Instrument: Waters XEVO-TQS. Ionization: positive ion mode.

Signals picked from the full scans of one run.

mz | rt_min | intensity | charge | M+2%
778.678 | 11.56 | 2.2e7 | - | -
704.481 | 11.58 | 4.0e7 | - | -
631.370 | 11.58 | 2.9e7 | - | -
631.306 | 11.60 | 3.1e7 | - | -
214.496 | 11.61 | 2.7e7 | - | -
778.358 | 11.63 | 2.6e7 | - | -
704.417 | 11.65 | 4.1e7 | - | -
227.239 | 11.65 | 2.1e7 | - | -
630.026 | 11.66 | 5.8e7 | - | -
778.166 | 11.66 | 2.3e7 | - | -
631.754 | 11.66 | 2.1e7 | - | -
704.993 | 11.66 | 2.0e7 | - | -
630.602 | 11.68 | 6.7e7 | - | -
630.090 | 11.68 | 6.5e7 | - | -
227.046 | 11.68 | 2.0e7 | - | -
630.474 | 11.71 | 7.5e7 | - | -
631.562 | 11.71 | 2.8e7 | - | -
136.243 | 11.71 | 2.8e7 | - | -
778.230 | 11.73 | 2.4e7 | - | -
136.371 | 11.76 | 2.0e7 | - | -
135.923 | 11.78 | 3.0e7 | - | -
704.161 | 11.80 | 3.5e7 | - | -
214.048 | 11.81 | 2.9e7 | - | -
135.667 | 11.81 | 2.1e7 | - | -
705.185 | 11.81 | 2.0e7 | - | -
630.538 | 11.83 | 7.4e7 | - | -
135.795 | 11.83 | 2.4e7 | - | -
631.434 | 11.85 | 2.8e7 | - | -
630.410 | 11.86 | 7.4e7 | - | -
630.666 | 11.86 | 6.1e7 | - | -
136.307 | 11.86 | 2.3e7 | - | -
316.371 | 11.86 | 2.1e7 | - | -
630.730 | 11.88 | 5.6e7 | - | -
630.922 | 11.88 | 3.8e7 | - | -
315.922 | 11.88 | 2.0e7 | - | -
704.289 | 11.91 | 3.8e7 | - | -
631.050 | 11.91 | 3.3e7 | - | -
631.498 | 11.91 | 2.8e7 | - | -
631.178 | 11.93 | 3.3e7 | - | -
214.240 | 11.95 | 3.2e7 | - | -
315.346 | 12.00 | 7.6e7 | - | -
315.026 | 12.00 | 7.5e7 | - | -
315.666 | 12.00 | 2.9e7 | - | -
315.282 | 12.03 | 8.1e7 | - | -
631.114 | 12.05 | 3.3e7 | - | -
575.928 | 12.05 | 2.1e7 | - | -
315.794 | 12.05 | 2.0e7 | - | -
576.696 | 12.06 | 2.0e7 | - | -
315.730 | 12.10 | 2.7e7 | - | -
316.050 | 12.10 | 2.3e7 | - | -
316.243 | 12.11 | 2.3e7 | - | -
315.218 | 12.16 | 8.0e7 | - | -
315.538 | 12.16 | 6.1e7 | - | -
314.770 | 12.16 | 5.8e7 | - | -
576.248 | 12.16 | 2.8e7 | - | -
576.632 | 12.16 | 2.2e7 | - | -
576.184 | 12.20 | 2.6e7 | - | -
316.115 | 12.20 | 2.1e7 | - | -
315.987 | 12.20 | 2.1e7 | - | -
315.090 | 12.21 | 7.7e7 | - | -
315.154 | 12.21 | 7.6e7 | - | -
315.410 | 12.21 | 7.3e7 | - | -
314.962 | 12.21 | 7.0e7 | - | -
314.898 | 12.21 | 6.5e7 | - | -
315.602 | 12.21 | 4.2e7 | - | -
314.706 | 12.21 | 3.8e7 | - | -
576.568 | 12.21 | 2.7e7 | - | -
316.179 | 12.21 | 1.9e7 | - | -
315.858 | 12.21 | 1.9e7 | - | -
316.435 | 12.21 | 1.9e7 | - | -
576.312 | 12.23 | 2.8e7 | - | -
778.550 | 12.23 | 2.6e7 | - | -
576.056 | 12.25 | 2.6e7 | - | -
314.834 | 12.26 | 6.4e7 | - | -
576.504 | 12.26 | 2.9e7 | - | -
575.992 | 12.30 | 2.3e7 | - | -
576.120 | 12.35 | 2.5e7 | - | -
576.376 | 12.40 | 2.8e7 | - | -
576.440 | 12.40 | 2.6e7 | - | -
316.307 | 12.45 | 2.0e7 | - | -
315.474 | 12.55 | 6.5e7 | - | -
663.316 | 12.70 | 2.2e7 | - | -
663.444 | 12.70 | 2.1e7 | - | -
663.124 | 12.70 | 2.0e7 | - | -
663.508 | 12.72 | 2.3e7 | - | -
663.188 | 12.72 | 2.2e7 | - | -
663.572 | 12.73 | 2.2e7 | - | -
663.636 | 12.73 | 2.0e7 | - | -
663.252 | 12.73 | 2.0e7 | - | -
663.380 | 12.75 | 2.2e7 | - | -
157.824 | 13.10 | 2.3e7 | - | -
157.760 | 13.12 | 2.4e7 | - | -
158.336 | 13.13 | 2.2e7 | - | -
158.208 | 13.15 | 2.6e7 | - | -
157.952 | 13.17 | 2.8e7 | - | -
158.272 | 13.17 | 2.6e7 | - | -
157.696 | 13.18 | 2.3e7 | - | -
158.080 | 13.25 | 2.8e7 | - | -
157.632 | 13.27 | 2.1e7 | - | -
158.144 | 13.37 | 2.6e7 | - | -
